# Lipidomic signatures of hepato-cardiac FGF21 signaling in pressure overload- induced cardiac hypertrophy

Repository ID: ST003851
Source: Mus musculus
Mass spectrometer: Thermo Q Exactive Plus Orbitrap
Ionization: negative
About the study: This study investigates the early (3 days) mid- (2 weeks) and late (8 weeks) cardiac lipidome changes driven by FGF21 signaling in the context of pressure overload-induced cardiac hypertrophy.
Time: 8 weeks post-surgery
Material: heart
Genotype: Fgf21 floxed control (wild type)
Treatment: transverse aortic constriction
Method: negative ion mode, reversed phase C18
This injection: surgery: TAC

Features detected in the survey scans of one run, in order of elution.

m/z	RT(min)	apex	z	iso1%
367.0205	15.26	6.5e4	-	-
599.0351	15.26	6.0e4	-	-
1423.9663	15.27	2.1e5	1	74
477.0381	15.27	6.6e4	-	-
417.0173	15.27	6.2e4	-	-
219.0045	15.28	8.6e4	-	-
541.0510	15.28	7.8e4	-	-
431.0163	15.28	7.5e4	-	-
523.0602	15.28	5.8e4	-	-
212.9973	15.29	7.8e4	-	-
317.0062	15.29	6.0e4	-	-
230.9880	15.30	7.2e4	-	-
399.0270	15.30	6.6e4	-	-
724.4878	15.31	1.9e5	2	72
1471.9636	15.31	1.5e5	1	87
381.0201	15.31	8.1e4	-	-
245.0042	15.32	8.7e4	-	-
559.0414	15.32	7.2e4	-	-
633.0378	15.32	6.6e4	-	-
569.0243	15.32	6.1e4	-	-
607.0414	15.32	5.8e4	-	-
158.8918	15.33	2.0e5	-	-
603.0479	15.33	6.0e4	-	-
665.0446	15.35	6.0e4	-	-
413.0260	15.36	8.7e4	-	-
230.9882	15.36	7.5e4	-	-
207.0043	15.36	7.3e4	-	-
224.9951	15.36	7.3e4	-	-
675.0476	15.36	6.5e4	-	-
539.0349	15.36	6.5e4	-	-
252.9905	15.36	6.0e4	-	-
429.0371	15.37	6.5e4	-	-
601.0311	15.37	6.1e4	-	-
635.0545	15.38	6.4e4	-	-
435.0278	15.38	5.9e4	-	-
673.0518	15.38	5.9e4	-	-
449.0239	15.40	6.4e4	-	-
389.0063	15.42	6.3e4	-	-
221.0927	15.42	5.8e4	-	-
275.1406	15.43	5.9e4	-	-
725.0449	15.43	5.8e4	-	-
215.0820	15.43	5.8e4	-	-
746.6156	15.45	1.6e5	-	-
610.5617	15.45	7.0e4	-	-
582.5306	15.45	6.5e4	-	-
709.6478	15.45	6.1e4	-	-
391.0025	15.46	6.1e4	-	-
559.0218	15.46	5.9e4	-	-
267.1354	15.47	6.0e4	-	-
158.8919	15.49	3.1e5	-	-
199.8503	15.49	1.3e5	-	-
238.9321	15.49	7.6e4	-	-
220.9838	15.49	6.9e4	-	-
172.8887	15.51	7.0e4	-	-
224.9980	15.51	6.4e4	-	-
385.0116	15.51	5.8e4	-	-
421.0123	15.52	6.1e4	-	-
281.0057	15.53	6.0e4	-	-
595.0235	15.54	6.5e4	-	-
1425.9821	15.56	9.7e4	1	93
264.9909	15.56	6.3e4	-	-
647.0534	15.56	6.0e4	-	-
561.0373	15.57	9.3e4	-	-
212.9973	15.57	7.0e4	-	-
319.0026	15.58	8.6e4	-	-
505.0119	15.58	6.4e4	-	-
284.9971	15.58	6.3e4	-	-
485.0248	15.58	5.9e4	-	-
353.0247	15.59	7.7e4	-	-
479.0340	15.59	7.5e4	-	-
565.0491	15.59	7.4e4	-	-
533.0427	15.59	7.3e4	-	-
665.0443	15.59	6.3e4	-	-
230.9882	15.60	6.8e4	-	-
336.9933	15.60	5.8e4	-	-
332.9985	15.60	5.8e4	-	-
1478.0129	15.62	2.8e5	1	78
387.0268	15.62	1.1e5	-	-
356.9996	15.63	8.3e4	-	-
641.0452	15.63	6.6e4	-	-
643.0413	15.63	6.5e4	-	-
320.9982	15.63	6.1e4	-	-
401.0061	15.64	8.3e4	-	-
363.0095	15.64	6.4e4	-	-
385.0314	15.64	6.0e4	-	-
305.0232	15.65	8.4e4	-	-
338.8581	15.65	7.5e4	-	-
248.8257	15.66	1.3e5	-	-
589.0321	15.66	6.5e4	-	-
509.0443	15.66	6.1e4	-	-
205.0975	15.66	5.9e4	-	-
237.8675	15.68	1.0e5	-	-
330.8577	15.68	9.6e4	-	-
236.8686	15.68	6.9e4	-	-
605.0442	15.68	5.8e4	-	-
208.8485	15.69	2.0e5	-	-
155.8644	15.69	8.1e4	-	-
197.9056	15.69	6.5e4	-	-
691.0424	15.69	6.1e4	-	-
181.8562	15.70	1.6e5	-	-
218.8774	15.70	1.4e5	-	-
451.0394	15.70	8.0e4	-	-
234.8196	15.70	7.3e4	-	-
230.9878	15.70	6.6e4	-	-
174.8278	15.70	6.5e4	-	-
167.8333	15.70	6.4e4	-	-
279.0065	15.70	6.2e4	-	-
1027.8683	15.70	6.1e4	-	-
481.0302	15.70	5.8e4	-	-
166.0862	15.72	1.5e5	-	-
673.4826	15.72	7.0e4	-	-
539.0349	15.72	6.4e4	-	-
265.1560	15.72	6.4e4	-	-
245.9032	15.74	1.8e5	-	-
220.1086	15.74	6.2e4	-	-
541.0312	15.77	6.2e4	-	-
200.9393	15.79	2.7e5	-	-
513.0192	15.79	5.9e4	-	-
188.8867	15.80	3.5e5	-	-
161.8845	15.80	3.4e5	1	16
159.8837	15.80	2.5e5	-	-
158.8849	15.80	2.5e5	-	-
212.9974	15.80	9.5e4	-	-
549.0380	15.80	6.1e4	-	-
164.8944	15.81	3.3e5	-	-
192.8895	15.81	2.0e5	-	-
455.0145	15.81	8.1e4	-	-
235.9306	15.81	7.2e4	-	-
232.9296	15.81	6.4e4	-	-
158.8919	15.83	3.0e5	-	-
245.8243	15.83	1.4e5	-	-
334.8557	15.83	1.3e5	-	-
405.0172	15.83	1.0e5	-	-
172.8887	15.83	7.8e4	-	-
358.9956	15.83	6.5e4	-	-
397.2274	15.83	6.4e4	-	-
245.0038	15.84	6.6e4	-	-
159.9776	15.84	6.1e4	-	-
397.0113	15.84	6.0e4	-	-
242.8234	15.90	1.3e5	-	-
499.0211	15.91	5.7e4	-	-
166.0498	15.92	7.2e4	-	-
325.1810	15.93	2.1e5	-	-
497.0247	15.93	7.8e4	-	-
238.9322	15.93	6.5e4	-	-
161.8883	15.93	5.8e4	-	-
224.9982	15.93	5.8e4	-	-
483.0458	15.94	7.3e4	-	-
467.0341	15.94	6.7e4	-	-
377.0052	15.95	5.8e4	-	-
335.0141	15.96	6.1e4	-	-
211.8493	15.99	2.7e5	-	-
203.8774	15.99	2.2e5	-	-
172.8292	15.99	2.1e5	-	-
218.8752	15.99	1.9e5	-	-
206.8784	15.99	1.9e5	-	-
246.8949	15.99	1.8e5	-	-
199.8503	15.99	1.8e5	-	-
178.8554	15.99	1.7e5	-	-
156.0654	15.99	1.4e5	-	-
333.8567	15.99	1.3e5	-	-
201.8582	15.99	1.2e5	-	-
194.8526	15.99	1.0e5	-	-
220.8725	15.99	9.0e4	-	-
257.0051	15.99	8.7e4	-	-
247.8989	15.99	7.3e4	-	-
381.0200	15.99	7.2e4	-	-
223.1083	15.99	7.0e4	-	-
174.8276	15.99	7.0e4	-	-
349.0136	15.99	6.7e4	-	-
241.8705	15.99	5.9e4	-	-
194.0814	15.99	5.8e4	-	-
186.1126	16.02	4.0e5	-	-
246.8237	16.02	3.7e5	-	-
219.8748	16.02	3.7e5	-	-
201.8791	16.02	3.6e5	-	-
195.8544	16.02	3.5e5	-	-
161.9124	16.02	2.9e5	-	-
163.8391	16.02	2.6e5	-	-
165.8362	16.02	2.6e5	-	-
168.8351	16.02	2.5e5	-	-
209.8799	16.02	2.5e5	-	-
173.8813	16.02	2.4e5	-	-
249.8919	16.02	1.8e5	-	-
336.8564	16.02	1.8e5	-	-
242.9058	16.02	1.7e5	-	-
153.8674	16.02	1.5e5	-	-
291.0075	16.02	1.2e5	-	-
214.0980	16.02	1.1e5	-	-
216.8479	16.02	1.1e5	-	-
212.9102	16.02	1.0e5	-	-
185.9103	16.02	9.8e4	-	-
233.8695	16.02	9.7e4	-	-
189.8605	16.02	9.7e4	-	-
167.8333	16.02	9.3e4	-	-
246.9014	16.02	9.1e4	-	-
234.8196	16.02	9.0e4	-	-
335.8568	16.02	9.0e4	-	-
545.0258	16.02	8.6e4	-	-
258.9009	16.02	8.5e4	-	-
293.1763	16.02	8.3e4	-	-
222.8737	16.02	8.1e4	-	-
197.9056	16.02	7.6e4	-	-
225.9262	16.02	7.5e4	-	-
332.8559	16.02	7.5e4	-	-
609.0387	16.02	7.5e4	-	-
268.9858	16.02	7.3e4	-	-
739.0604	16.02	7.2e4	-	-
177.9075	16.02	7.1e4	-	-
517.0314	16.02	6.7e4	-	-
224.8707	16.02	6.5e4	-	-
174.0761	16.02	6.4e4	-	-
230.1030	16.05	6.4e4	-	-
395.0153	16.05	6.3e4	-	-
563.0337	16.05	6.1e4	-	-
976.8358	16.07	1.5e5	1	66
207.1132	16.07	9.2e4	-	-
615.0466	16.07	6.7e4	-	-
639.0665	16.07	6.6e4	-	-
158.8918	16.08	1.9e5	-	-
218.1293	16.08	1.2e5	-	-
595.0231	16.08	6.4e4	-	-
582.5307	16.11	6.3e4	-	-
657.0571	16.12	6.2e4	-	-
194.9878	16.13	5.8e4	-	-
355.0203	16.14	1.4e5	-	-
187.0966	16.14	6.9e4	-	-
161.8883	16.14	6.4e4	-	-
481.0131	16.14	6.0e4	-	-
635.0546	16.14	6.0e4	-	-
158.8919	16.15	2.7e5	-	-
189.8880	16.15	2.3e5	-	-
219.8781	16.15	1.5e5	-	-
238.9322	16.15	8.5e4	-	-
391.0026	16.15	6.8e4	-	-
435.0277	16.15	6.6e4	-	-
399.0270	16.15	6.3e4	-	-
573.0377	16.15	5.9e4	-	-
180.8894	16.16	6.7e4	-	-
539.0351	16.18	6.2e4	-	-
234.9292	16.19	1.1e5	-	-
261.1247	16.20	7.2e4	-	-
220.1086	16.20	6.8e4	-	-
445.0321	16.20	6.3e4	-	-
235.9306	16.20	6.2e4	-	-
189.0660	16.20	6.0e4	-	-
243.0775	16.21	2.8e5	-	-
219.1134	16.21	1.8e5	-	-
709.6476	16.21	1.1e5	-	-
190.0864	16.21	1.1e5	-	-
747.6155	16.21	8.7e4	-	-
193.0974	16.21	8.0e4	-	-
701.5851	16.21	7.8e4	-	-
173.0710	16.21	6.8e4	-	-
221.0927	16.21	6.5e4	-	-
217.0977	16.21	6.5e4	-	-
232.9295	16.21	6.4e4	-	-
379.2695	16.21	6.4e4	-	-
234.1245	16.21	6.0e4	-	-
609.5583	16.23	2.4e5	-	-
247.1087	16.23	1.3e5	-	-
165.0658	16.23	8.7e4	-	-
726.6464	16.23	8.1e4	-	-
381.2327	16.23	7.0e4	-	-
175.0866	16.23	6.8e4	-	-
623.0543	16.25	6.4e4	-	-
230.9882	16.26	7.6e4	-	-
401.0428	16.29	6.3e4	-	-
671.0360	16.29	6.3e4	-	-
513.0194	16.30	6.0e4	-	-
214.8508	16.31	2.7e5	-	-
236.8686	16.31	6.9e4	-	-
237.1243	16.31	6.9e4	-	-
277.0106	16.31	6.0e4	-	-
170.8321	16.33	3.9e5	-	-
204.8782	16.33	3.2e5	-	-
180.8551	16.33	3.1e5	-	-
163.8391	16.33	3.0e5	-	-
165.8362	16.33	3.0e5	-	-
214.8458	16.33	2.2e5	-	-
208.8485	16.33	2.0e5	-	-
243.9529	16.33	2.0e5	-	-
212.8451	16.33	1.4e5	-	-
211.8463	16.33	1.4e5	-	-
153.8674	16.33	1.4e5	-	-
239.8682	16.33	1.2e5	-	-
189.8604	16.33	1.2e5	-	-
201.8012	16.33	1.0e5	-	-
213.8464	16.33	9.2e4	-	-
225.9262	16.33	7.7e4	-	-
167.8333	16.33	7.4e4	-	-
179.8561	16.34	2.6e5	-	-
184.8577	16.34	1.6e5	-	-
234.8196	16.34	1.0e5	-	-
174.8279	16.34	1.0e5	-	-
222.8293	16.34	9.7e4	-	-
172.8309	16.34	9.5e4	-	-
224.8265	16.34	9.0e4	-	-
155.8644	16.34	9.0e4	-	-
353.0048	16.34	7.1e4	-	-
222.8737	16.34	6.1e4	-	-
336.9934	16.34	6.1e4	-	-
209.9483	16.36	1.6e5	-	-
246.9999	16.36	1.1e5	-	-
487.0207	16.36	7.8e4	-	-
533.0427	16.36	7.5e4	-	-
417.0175	16.36	7.2e4	-	-
385.0312	16.36	6.7e4	-	-
391.0026	16.36	5.8e4	-	-
509.0442	16.39	7.7e4	-	-
619.0596	16.39	6.4e4	-	-
230.9881	16.40	6.9e4	-	-
279.1717	16.44	2.2e5	-	-
253.1194	16.44	1.6e5	-	-
275.1406	16.44	8.8e4	-	-
235.1449	16.44	8.7e4	-	-
637.5898	16.44	7.9e4	-	-
203.0818	16.44	6.9e4	-	-
249.1244	16.44	6.6e4	-	-
207.0768	16.44	5.9e4	-	-
221.1290	16.45	3.1e5	-	-
725.6424	16.45	2.6e5	1	37
609.5581	16.45	2.5e5	1	46
581.5271	16.45	2.4e5	1	39
159.0552	16.45	2.3e5	-	-
293.1797	16.45	1.8e5	-	-
176.0706	16.45	1.5e5	-	-
701.5848	16.45	1.2e5	-	-
1027.8676	16.45	9.5e4	1	91
215.0820	16.45	9.0e4	-	-
205.0975	16.45	6.9e4	-	-
229.0978	16.45	6.8e4	-	-
173.0710	16.45	6.5e4	-	-
743.5954	16.45	6.3e4	-	-
231.1136	16.45	6.2e4	-	-
191.0817	16.46	8.3e4	-	-
265.1559	16.46	7.5e4	-	-
175.0502	16.46	6.8e4	-	-
206.9417	16.48	2.8e5	-	-
289.0119	16.48	8.2e4	-	-
379.2695	16.48	6.6e4	-	-
307.1954	16.48	6.1e4	-	-
157.8841	16.49	1.4e5	-	-
178.8873	16.49	1.3e5	-	-
373.0109	16.50	1.1e5	-	-
335.0142	16.50	6.5e4	-	-
162.8873	16.52	7.4e4	-	-
232.9296	16.52	6.6e4	-	-
507.0284	16.52	6.5e4	-	-
251.0113	16.52	6.3e4	-	-
161.8883	16.52	6.2e4	-	-
363.0096	16.52	6.2e4	-	-
230.9876	16.52	6.1e4	-	-
203.9402	16.53	3.0e5	-	-
843.5937	16.53	7.2e4	-	-
335.8568	16.53	7.1e4	-	-
515.0519	16.53	6.9e4	-	-
629.0253	16.53	6.4e4	-	-
747.6123	16.53	6.3e4	-	-
263.7724	16.53	6.1e4	-	-
269.0021	16.53	5.9e4	-	-
559.0415	16.53	5.8e4	-	-
261.7753	16.54	7.3e4	-	-
240.8251	16.55	2.0e5	-	-
160.8851	16.55	1.4e5	-	-
176.8866	16.55	9.4e4	-	-
177.8879	16.55	6.8e4	-	-
673.0518	16.57	5.8e4	-	-
569.0245	16.58	7.2e4	-	-
445.0321	16.58	6.1e4	-	-
413.0059	16.58	6.1e4	-	-
158.8919	16.60	2.9e5	-	-
233.9303	16.60	1.2e5	-	-
397.0312	16.60	6.9e4	-	-
230.9878	16.62	6.8e4	-	-
389.0062	16.63	6.5e4	-	-
175.0866	16.63	6.4e4	-	-
517.0312	16.64	5.8e4	-	-
423.0083	16.66	8.4e4	-	-
189.8605	16.66	6.6e4	-	-
597.0190	16.66	6.5e4	-	-
221.0927	16.66	6.1e4	-	-
429.0372	16.66	6.1e4	-	-
623.0349	16.66	5.8e4	-	-
204.1234	16.66	5.8e4	-	-
252.9906	16.67	6.5e4	-	-
275.1406	16.68	6.7e4	-	-
245.0042	16.68	6.5e4	-	-
223.1083	16.68	6.2e4	-	-
477.0379	16.68	6.0e4	-	-
709.6482	16.69	6.7e4	-	-
363.0095	16.70	6.4e4	-	-
665.0445	16.70	5.8e4	-	-
169.0071	16.72	6.0e4	-	-
449.0238	16.73	6.6e4	-	-
531.0269	16.73	5.8e4	-	-
301.0120	16.74	7.2e4	-	-
353.0048	16.74	6.0e4	-	-
164.8880	16.75	9.7e4	-	-
238.9321	16.75	7.1e4	-	-
